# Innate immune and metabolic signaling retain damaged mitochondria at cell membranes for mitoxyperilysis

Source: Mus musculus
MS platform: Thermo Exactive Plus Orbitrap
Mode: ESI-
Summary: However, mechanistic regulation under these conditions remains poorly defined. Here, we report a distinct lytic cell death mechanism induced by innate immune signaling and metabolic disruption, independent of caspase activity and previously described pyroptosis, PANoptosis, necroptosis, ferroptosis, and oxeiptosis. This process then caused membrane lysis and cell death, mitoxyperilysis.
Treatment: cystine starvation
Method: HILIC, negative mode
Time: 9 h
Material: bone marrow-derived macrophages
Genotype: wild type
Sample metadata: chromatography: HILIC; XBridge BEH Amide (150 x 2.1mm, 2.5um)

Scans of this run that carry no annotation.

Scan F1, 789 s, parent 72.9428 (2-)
pic 51.9582 / 8146; pic 54.4203 / 4986; pic 60.2360 / 6268; pic 61.8485 / 5396; pic 64.0716 / 6077; pic 69.5433 / 5520; pic 72.9426 / 10000; pic 78.0215 / 5810; pic 79.7410 / 5882; pic 82.7897 / 7069

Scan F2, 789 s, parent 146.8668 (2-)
pic 50.0693 / 71; pic 50.3546 / 83; pic 51.4536 / 67; pic 52.4161 / 76; pic 52.6850 / 62; pic 53.6656 / 60; pic 54.7663 / 66; pic 55.3974 / 64; pic 57.0207 / 62; pic 57.4280 / 62; pic 57.6473 / 66; pic 59.0394 / 78; pic 59.0748 / 84; pic 59.8305 / 64; pic 61.1278 / 73; pic 71.0498 / 79; pic 74.9397 / 109; pic 85.0294 / 149; pic 89.0243 / 89; pic 103.0402 / 85; pic 146.8669 / 10000

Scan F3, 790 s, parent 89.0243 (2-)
pic 71.0134 / 210; pic 87.0085 / 259; pic 89.0243 / 10000

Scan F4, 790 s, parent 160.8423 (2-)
pic 160.8423 / 10000

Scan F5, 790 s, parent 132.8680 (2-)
pic 132.8680 / 10000

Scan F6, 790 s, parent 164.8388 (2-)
pic 164.8374 / 10000

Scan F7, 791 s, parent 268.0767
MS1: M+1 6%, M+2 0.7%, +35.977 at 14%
pic 135.0314 / 10000; pic 136.0286 / 2318; pic 136.0346 / 9072; pic 268.0772 / 4944

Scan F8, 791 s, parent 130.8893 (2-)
pic 58.0293 / 209; pic 59.0132 / 59; pic 59.0326 / 97; pic 69.0341 / 109; pic 85.0294 / 55; pic 85.0656 / 77; pic 87.0450 / 1580; pic 88.0403 / 120; pic 89.0437 / 190; pic 90.8600 / 59; pic 91.6320 / 110; pic 91.6345 / 78; pic 113.0246 / 119; pic 116.8629 / 65; pic 117.8299 / 54; pic 130.8894 / 10000

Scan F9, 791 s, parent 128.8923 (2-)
pic 57.0340 / 83; pic 59.0133 / 274; pic 70.3342 / 51; pic 85.0294 / 938; pic 85.0657 / 94; pic 111.0452 / 119; pic 122.2944 / 51; pic 128.8923 / 10000; pic 144.2191 / 50

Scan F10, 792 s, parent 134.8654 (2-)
pic 92.0254 / 423; pic 108.0205 / 165; pic 126.0310 / 147; pic 134.8655 / 10000

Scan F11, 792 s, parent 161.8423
pic 119.0363 / 296; pic 161.8425 / 10000

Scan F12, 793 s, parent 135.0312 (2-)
pic 91.6330 / 186; pic 92.0253 / 1956; pic 108.0204 / 482; pic 126.0310 / 516; pic 135.0314 / 10000
